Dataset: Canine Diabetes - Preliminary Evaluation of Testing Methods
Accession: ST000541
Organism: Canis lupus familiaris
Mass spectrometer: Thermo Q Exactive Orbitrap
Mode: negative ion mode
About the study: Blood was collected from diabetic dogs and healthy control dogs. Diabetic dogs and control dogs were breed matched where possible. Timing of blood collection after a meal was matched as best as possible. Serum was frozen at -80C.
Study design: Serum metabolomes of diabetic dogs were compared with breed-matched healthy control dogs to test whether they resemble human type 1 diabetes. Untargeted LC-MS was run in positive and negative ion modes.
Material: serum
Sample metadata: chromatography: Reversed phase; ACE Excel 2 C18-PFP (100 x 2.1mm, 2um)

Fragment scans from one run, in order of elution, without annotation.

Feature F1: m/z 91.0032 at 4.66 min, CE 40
  [60.992,946]
  [61.996,167]
  [62.997,1000]
  [72.993,371]

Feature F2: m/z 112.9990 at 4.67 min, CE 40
  [68.995,1000]

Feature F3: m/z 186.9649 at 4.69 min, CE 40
  [58.963,41]
  [59.999,48]
  [60.992,249]
  [68.053,43]
  [85.051,43]
  [88.988,1000]
  [116.933,47]

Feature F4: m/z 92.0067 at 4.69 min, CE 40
  [60.992,396]
  [62.997,1000]
  [65.014,792]
  [72.992,412]

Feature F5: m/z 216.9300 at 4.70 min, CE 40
  [88.988,146]
  [90.971,750]
  [92.084,111]
  [144.946,1000]
  [198.775,80]

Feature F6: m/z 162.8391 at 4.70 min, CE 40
  [59.013,109]
  [72.993,142]
  [75.976,68]
  [108.938,116]
  [118.993,449]
  [162.839,1000]

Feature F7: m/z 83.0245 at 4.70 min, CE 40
  [52.856,24]
  [54.895,30]
  [78.714,28]
  [83.025,1000]

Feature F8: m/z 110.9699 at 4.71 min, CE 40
  [59.337,530]
  [59.927,428]
  [92.086,448]
  [107.449,465]
  [110.970,1000]

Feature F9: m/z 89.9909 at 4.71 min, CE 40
  [60.992,1000]
  [61.996,42]
  [89.991,62]

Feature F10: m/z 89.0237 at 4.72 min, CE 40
  [60.992,1000]

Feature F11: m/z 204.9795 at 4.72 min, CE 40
  [51.040,63]
  [60.992,313]
  [61.010,322]
  [88.988,1000]
  [91.999,69]
  [132.995,281]

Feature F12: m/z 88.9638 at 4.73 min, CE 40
  [60.992,1000]

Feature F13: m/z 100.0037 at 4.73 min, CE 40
  [72.993,1000]
  [100.004,128]

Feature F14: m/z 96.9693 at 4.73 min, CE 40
  [78.959,1000]
  [96.969,164]

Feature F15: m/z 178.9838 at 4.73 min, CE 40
  [60.992,298]
  [88.988,1000]
  [90.978,23]
  [90.998,81]
  [96.988,32]
  [122.959,21]
  [134.968,143]
  [134.988,61]

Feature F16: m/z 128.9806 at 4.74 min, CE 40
  [60.992,167]
  [84.943,120]
  [88.988,1000]
  [92.085,104]
  [110.970,647]

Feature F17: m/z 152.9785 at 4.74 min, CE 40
  [64.998,448]
  [98.984,289]
  [108.969,92]
  [108.989,1000]
  [142.059,66]
  [149.875,65]
  [152.978,73]

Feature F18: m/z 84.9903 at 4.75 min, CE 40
  [57.993,1000]
  [63.968,156]

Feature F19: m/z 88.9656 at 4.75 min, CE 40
  [60.992,1000]

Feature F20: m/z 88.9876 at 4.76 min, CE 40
  [60.992,1000]
  [88.988,677]

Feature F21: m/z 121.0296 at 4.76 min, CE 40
  [53.110,46]
  [58.618,37]
  [69.535,37]
  [92.083,68]
  [95.574,41]
  [121.030,1000]

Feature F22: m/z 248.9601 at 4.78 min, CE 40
  [100.720,578]
  [105.729,588]
  [112.986,1000]
  [114.892,508]
  [145.255,527]

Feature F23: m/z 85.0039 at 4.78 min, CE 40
  [57.993,53]
  [68.972,8]
  [77.088,8]
  [85.004,1000]

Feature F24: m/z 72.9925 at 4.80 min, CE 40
  [54.302,20]
  [72.993,1000]

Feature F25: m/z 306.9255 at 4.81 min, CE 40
  [90.971,307]
  [144.946,1000]
  [216.930,132]

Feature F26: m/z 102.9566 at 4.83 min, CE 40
  [59.013,1000]
  [59.710,37]
  [60.664,42]
  [62.644,42]
  [68.794,34]
  [71.350,36]
  [78.494,35]

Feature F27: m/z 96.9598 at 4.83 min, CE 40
  [78.959,1000]
  [96.960,351]

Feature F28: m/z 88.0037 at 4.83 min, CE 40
  [60.992,1000]
  [61.826,44]

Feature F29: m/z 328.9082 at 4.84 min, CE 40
  [52.924,472]
  [56.745,462]
  [65.313,424]
  [66.224,562]
  [88.665,525]
  [94.725,469]
  [133.660,473]
  [144.945,1000]
  [310.020,595]

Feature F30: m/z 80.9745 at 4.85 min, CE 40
  [52.309,887]
  [53.024,910]
  [53.413,856]
  [55.746,838]
  [59.775,1000]
  [62.600,870]
  [64.889,800]

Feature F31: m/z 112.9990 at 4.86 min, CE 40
  [68.995,1000]

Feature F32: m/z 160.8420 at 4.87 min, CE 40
  [59.013,56]
  [73.029,70]
  [74.953,43]
  [83.014,76]
  [92.081,43]
  [92.086,46]
  [103.920,151]
  [104.928,42]
  [106.944,78]
  [160.842,1000]

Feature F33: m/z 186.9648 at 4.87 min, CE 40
  [60.993,204]
  [78.959,39]
  [88.988,1000]
  [92.083,35]

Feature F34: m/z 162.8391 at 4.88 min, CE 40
  [56.987,36]
  [59.028,39]
  [72.993,90]
  [92.082,60]
  [92.087,69]
  [100.988,56]
  [118.993,246]
  [162.839,1000]

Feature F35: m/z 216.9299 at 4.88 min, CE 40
  [86.973,58]
  [88.988,116]
  [90.971,594]
  [126.944,76]
  [144.946,1000]

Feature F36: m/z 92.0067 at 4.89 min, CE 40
  [60.992,490]
  [62.997,1000]
  [65.014,729]
  [72.993,540]

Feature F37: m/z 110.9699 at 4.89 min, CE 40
  [68.784,465]
  [92.082,590]
  [104.834,513]
  [110.970,1000]

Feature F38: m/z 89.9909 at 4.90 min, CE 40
  [60.992,1000]
  [61.996,43]
  [89.991,60]

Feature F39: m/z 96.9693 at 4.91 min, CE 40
  [78.959,1000]
  [96.969,165]

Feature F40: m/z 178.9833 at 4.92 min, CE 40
  [60.992,262]
  [88.988,1000]
  [90.998,94]
  [96.989,33]
  [134.968,142]
  [134.988,65]

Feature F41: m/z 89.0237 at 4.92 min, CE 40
  [60.992,1000]

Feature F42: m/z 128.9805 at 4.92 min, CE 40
  [60.992,416]
  [84.990,129]
  [88.987,1000]
  [110.970,791]

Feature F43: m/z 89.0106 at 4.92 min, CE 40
  [60.992,1000]

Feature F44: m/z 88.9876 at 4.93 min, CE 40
  [60.992,1000]
  [88.988,673]

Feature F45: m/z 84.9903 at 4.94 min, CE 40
  [57.993,1000]

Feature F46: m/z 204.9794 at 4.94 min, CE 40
  [50.056,64]
  [60.992,104]
  [61.010,82]
  [88.988,1000]
  [92.082,80]
  [92.086,82]
  [114.985,118]
  [116.978,83]
  [160.969,80]

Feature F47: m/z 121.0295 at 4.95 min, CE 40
  [55.085,45]
  [61.988,49]
  [66.496,44]
  [78.558,43]
  [121.030,1000]

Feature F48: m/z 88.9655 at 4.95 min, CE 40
  [60.992,1000]

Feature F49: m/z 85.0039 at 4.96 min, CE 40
  [54.902,9]
  [57.993,59]
  [80.873,9]
  [85.004,1000]

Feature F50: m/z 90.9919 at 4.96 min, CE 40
  [60.992,954]
  [61.996,668]
  [62.997,833]
  [72.993,134]
  [90.992,1000]

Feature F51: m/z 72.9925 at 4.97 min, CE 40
  [64.672,23]
  [72.993,1000]

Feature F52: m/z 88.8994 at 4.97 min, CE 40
  [60.992,1000]

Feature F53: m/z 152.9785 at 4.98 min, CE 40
  [53.030,61]
  [64.998,508]
  [98.984,287]
  [108.989,1000]
  [152.979,87]

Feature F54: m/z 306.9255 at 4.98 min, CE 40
  [90.971,302]
  [144.946,1000]
  [216.931,131]

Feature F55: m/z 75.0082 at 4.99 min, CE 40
  [64.520,23]
  [72.993,40]
  [75.008,1000]

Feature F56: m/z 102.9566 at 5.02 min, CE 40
  [57.034,74]
  [59.013,1000]

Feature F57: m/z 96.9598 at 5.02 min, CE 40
  [78.959,1000]
  [96.960,354]

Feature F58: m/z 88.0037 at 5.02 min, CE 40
  [57.410,39]
  [60.992,1000]

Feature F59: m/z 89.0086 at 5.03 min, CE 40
  [60.992,1000]

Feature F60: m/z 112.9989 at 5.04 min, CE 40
  [68.995,1000]

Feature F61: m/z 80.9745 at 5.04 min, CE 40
  [67.552,1000]

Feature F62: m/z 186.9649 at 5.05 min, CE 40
  [60.992,257]
  [66.013,38]
  [83.945,37]
  [88.988,1000]
  [92.087,49]
  [132.917,65]

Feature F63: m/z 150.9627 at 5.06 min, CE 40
  [53.905,62]
  [96.989,1000]
  [106.973,354]
  [106.993,71]
  [122.952,65]
  [150.963,532]
